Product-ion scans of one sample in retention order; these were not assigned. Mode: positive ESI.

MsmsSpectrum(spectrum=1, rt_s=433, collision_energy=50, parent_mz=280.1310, peaks=[(71.068,39),(70.065,100)])

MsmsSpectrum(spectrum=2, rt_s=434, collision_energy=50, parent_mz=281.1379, peaks=[(124.087,3),(95.060,3),(72.072,5),(71.068,36),(70.065,100)])

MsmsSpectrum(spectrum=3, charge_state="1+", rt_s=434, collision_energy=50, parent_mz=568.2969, peaks=[(403.718,12),(224.888,12),(70.065,100),(64.063,12)])

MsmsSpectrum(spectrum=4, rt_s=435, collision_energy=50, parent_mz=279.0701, peaks=[(70.065,100)])

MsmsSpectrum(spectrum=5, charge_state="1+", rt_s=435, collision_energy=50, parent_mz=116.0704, peaks=[(116.071,23),(70.065,100)])

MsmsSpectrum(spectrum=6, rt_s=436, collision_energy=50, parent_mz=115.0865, peaks=[(115.086,6),(70.065,100)])

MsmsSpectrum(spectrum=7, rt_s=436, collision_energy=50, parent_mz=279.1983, peaks=[(70.065,100)])

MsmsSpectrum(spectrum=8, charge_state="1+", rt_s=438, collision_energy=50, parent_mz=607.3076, peaks=[(541.450,65),(460.038,55),(215.080,60),(86.097,99),(79.998,47),(70.065,100)])

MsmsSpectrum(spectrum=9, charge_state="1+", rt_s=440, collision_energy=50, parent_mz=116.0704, peaks=[(116.070,22),(70.065,100)])

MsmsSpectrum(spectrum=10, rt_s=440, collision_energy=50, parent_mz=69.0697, peaks=[(69.070,17),(61.930,6),(59.766,6),(57.886,6),(48.071,5),(43.170,5),(41.659,7),(41.038,100)])

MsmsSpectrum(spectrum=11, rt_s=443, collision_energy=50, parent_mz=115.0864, peaks=[(115.086,5),(70.065,100)])

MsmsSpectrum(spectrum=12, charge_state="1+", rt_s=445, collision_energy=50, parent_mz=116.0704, peaks=[(116.070,20),(70.065,100)])

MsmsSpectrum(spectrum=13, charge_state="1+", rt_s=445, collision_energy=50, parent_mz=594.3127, peaks=[(213.123,44),(182.043,12),(107.011,11),(70.065,100)])

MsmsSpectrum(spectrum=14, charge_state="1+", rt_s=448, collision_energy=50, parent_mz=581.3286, peaks=[(509.541,52),(292.165,100),(290.130,52),(275.140,91),(171.105,51),(128.997,58),(107.050,52),(84.898,54)])

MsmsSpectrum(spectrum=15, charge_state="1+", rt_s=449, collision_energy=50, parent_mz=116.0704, peaks=[(116.071,22),(70.065,100)])

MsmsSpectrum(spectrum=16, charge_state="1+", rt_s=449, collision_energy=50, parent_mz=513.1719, peaks=[(295.045,100),(224.030,22),(194.000,27),(79.985,19),(70.065,18),(68.014,19)])

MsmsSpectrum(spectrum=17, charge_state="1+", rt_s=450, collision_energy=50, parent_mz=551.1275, peaks=[(295.046,100),(251.020,6),(193.998,9)])

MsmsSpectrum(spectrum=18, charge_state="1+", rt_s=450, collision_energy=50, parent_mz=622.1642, peaks=[(610.903,4),(381.395,3),(366.141,7),(366.083,100),(322.056,17),(295.046,9),(265.033,8),(183.062,3),(170.148,4),(129.089,3),(79.969,3)])

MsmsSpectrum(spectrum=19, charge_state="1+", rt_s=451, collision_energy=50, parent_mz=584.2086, peaks=[(448.621,39),(264.155,32),(228.427,100),(122.908,34),(94.530,33)])

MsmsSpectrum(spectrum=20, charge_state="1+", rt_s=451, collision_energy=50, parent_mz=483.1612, peaks=[(228.429,100),(228.398,34),(138.685,17),(110.072,18),(94.711,16),(85.551,15),(62.600,15)])

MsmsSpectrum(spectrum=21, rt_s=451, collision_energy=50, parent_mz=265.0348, peaks=[(257.031,6),(120.081,100),(72.081,39),(55.054,11)])

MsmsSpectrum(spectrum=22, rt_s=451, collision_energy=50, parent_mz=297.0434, peaks=[(147.913,8),(122.088,21),(121.085,47),(120.081,100)])

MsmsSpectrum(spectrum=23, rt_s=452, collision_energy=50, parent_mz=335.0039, peaks=[(253.128,35),(205.962,100),(179.139,32),(69.952,33),(61.028,38)])

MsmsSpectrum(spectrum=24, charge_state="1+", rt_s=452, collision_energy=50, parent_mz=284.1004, peaks=[(134.848,76),(93.947,79),(84.081,100),(77.991,80)])

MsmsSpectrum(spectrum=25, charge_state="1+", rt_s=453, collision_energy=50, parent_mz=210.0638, peaks=[(199.514,100),(164.106,90),(96.620,85),(59.852,97),(48.463,88)])

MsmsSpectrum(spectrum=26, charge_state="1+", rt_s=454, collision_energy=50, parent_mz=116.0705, peaks=[(116.071,23),(70.065,100)])

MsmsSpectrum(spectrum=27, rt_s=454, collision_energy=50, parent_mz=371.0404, peaks=[(339.651,29),(232.136,25),(129.102,100),(84.081,92),(70.065,32)])

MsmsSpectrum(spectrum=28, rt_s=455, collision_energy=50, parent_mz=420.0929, peaks=[(307.046,75),(291.049,100),(105.063,77),(81.074,76)])

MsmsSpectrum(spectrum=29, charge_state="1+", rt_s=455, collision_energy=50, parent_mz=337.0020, peaks=[(228.417,100),(120.081,15),(115.378,9),(94.523,10),(84.081,11),(58.260,9)])

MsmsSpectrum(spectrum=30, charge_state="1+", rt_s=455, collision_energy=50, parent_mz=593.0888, peaks=[(228.446,100),(228.393,99),(228.338,44),(206.902,30),(81.276,30)])

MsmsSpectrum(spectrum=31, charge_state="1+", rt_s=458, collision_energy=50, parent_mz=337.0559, peaks=[(337.059,55),(208.015,100),(64.089,28),(51.907,26)])

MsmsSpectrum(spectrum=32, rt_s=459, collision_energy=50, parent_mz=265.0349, peaks=[(242.756,6),(120.081,100),(72.081,48),(70.065,9)])

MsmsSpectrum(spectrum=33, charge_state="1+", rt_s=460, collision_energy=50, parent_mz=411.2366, peaks=[(228.418,100),(228.358,24),(103.160,22),(70.254,19),(69.981,17),(55.494,19)])

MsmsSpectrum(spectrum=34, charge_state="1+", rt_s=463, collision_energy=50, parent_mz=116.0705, peaks=[(116.071,22),(70.065,100)])

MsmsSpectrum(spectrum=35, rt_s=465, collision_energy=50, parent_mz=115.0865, peaks=[(115.087,7),(70.065,100)])

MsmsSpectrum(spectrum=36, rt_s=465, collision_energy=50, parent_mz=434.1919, peaks=[(371.887,26),(198.091,42),(120.081,73),(84.081,100),(73.067,28),(70.065,42)])

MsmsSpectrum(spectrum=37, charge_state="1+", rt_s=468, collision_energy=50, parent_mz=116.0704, peaks=[(116.070,23),(70.065,100)])

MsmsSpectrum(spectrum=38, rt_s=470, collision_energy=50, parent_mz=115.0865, peaks=[(115.086,7),(70.065,100)])

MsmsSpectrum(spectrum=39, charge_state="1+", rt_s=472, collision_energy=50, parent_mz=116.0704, peaks=[(116.071,22),(70.065,100)])

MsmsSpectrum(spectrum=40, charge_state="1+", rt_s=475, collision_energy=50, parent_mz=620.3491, peaks=[(357.259,33),(136.987,37),(120.877,35),(86.096,100),(72.081,41),(70.065,72)])

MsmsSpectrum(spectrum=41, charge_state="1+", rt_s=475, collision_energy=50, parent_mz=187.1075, peaks=[(187.108,3),(70.065,100)])

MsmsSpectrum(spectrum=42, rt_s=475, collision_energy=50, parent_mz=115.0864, peaks=[(115.087,7),(70.065,100)])

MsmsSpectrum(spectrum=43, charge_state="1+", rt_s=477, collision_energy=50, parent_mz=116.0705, peaks=[(116.071,22),(70.065,100)])

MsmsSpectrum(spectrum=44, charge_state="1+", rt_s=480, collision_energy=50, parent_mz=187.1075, peaks=[(187.108,4),(70.065,100)])

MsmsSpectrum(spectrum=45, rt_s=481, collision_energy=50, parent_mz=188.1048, peaks=[(71.068,87),(70.065,100)])

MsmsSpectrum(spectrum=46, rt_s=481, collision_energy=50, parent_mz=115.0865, peaks=[(115.086,7),(70.065,100)])

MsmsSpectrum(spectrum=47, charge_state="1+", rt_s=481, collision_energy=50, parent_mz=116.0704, peaks=[(116.070,20),(70.065,100)])

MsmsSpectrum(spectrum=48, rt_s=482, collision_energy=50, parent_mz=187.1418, peaks=[(70.065,100)])

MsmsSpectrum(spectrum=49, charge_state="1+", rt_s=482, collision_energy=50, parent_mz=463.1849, peaks=[(323.683,90),(228.743,74),(144.174,86),(70.065,100),(58.082,75)])

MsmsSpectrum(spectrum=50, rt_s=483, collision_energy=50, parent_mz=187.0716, peaks=[(70.065,100)])

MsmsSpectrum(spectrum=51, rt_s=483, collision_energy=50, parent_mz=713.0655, peaks=[(469.784,11),(325.701,12),(276.049,13),(228.417,100),(222.448,14),(175.638,15),(140.543,13),(105.420,12)])

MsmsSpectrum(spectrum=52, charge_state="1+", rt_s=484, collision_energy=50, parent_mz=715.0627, peaks=[(475.283,72),(435.034,100),(402.755,77),(279.237,80),(142.920,81)])

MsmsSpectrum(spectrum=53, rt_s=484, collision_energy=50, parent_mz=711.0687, peaks=[(662.805,100),(289.899,82),(157.101,77),(147.093,70)])

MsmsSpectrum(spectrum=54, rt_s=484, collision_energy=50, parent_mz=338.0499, peaks=[(228.439,28),(228.408,100),(195.290,18),(82.841,18),(74.060,19),(51.357,17)])

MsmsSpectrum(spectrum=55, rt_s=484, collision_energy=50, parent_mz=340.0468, peaks=[(228.422,100),(110.071,36),(80.462,15),(70.065,24),(53.126,13),(51.965,12),(51.473,13)])

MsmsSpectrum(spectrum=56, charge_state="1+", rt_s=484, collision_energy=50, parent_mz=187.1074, peaks=[(187.107,4),(70.065,100)])

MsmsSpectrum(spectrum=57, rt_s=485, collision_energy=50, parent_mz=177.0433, peaks=[(86.943,99),(85.240,93),(81.754,91),(70.018,94),(66.574,100),(54.854,91)])

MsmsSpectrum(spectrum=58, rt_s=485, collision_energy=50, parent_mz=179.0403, peaks=[(121.184,97),(115.349,94),(110.459,90),(48.548,90),(45.974,92),(43.626,100)])

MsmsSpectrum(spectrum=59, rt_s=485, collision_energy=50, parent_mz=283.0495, peaks=[(228.426,100),(212.966,28),(177.933,26),(70.065,49),(60.343,29),(54.738,28)])

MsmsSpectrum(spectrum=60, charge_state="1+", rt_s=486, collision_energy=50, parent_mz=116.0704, peaks=[(116.071,23),(70.065,100)])

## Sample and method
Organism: Escherichia coli
Instrument: Thermo Orbitrap Exploris 240
Material: culture supernatant
Time: 0 h
Dose: 4x MIC
Strain: clinical isolate
Project: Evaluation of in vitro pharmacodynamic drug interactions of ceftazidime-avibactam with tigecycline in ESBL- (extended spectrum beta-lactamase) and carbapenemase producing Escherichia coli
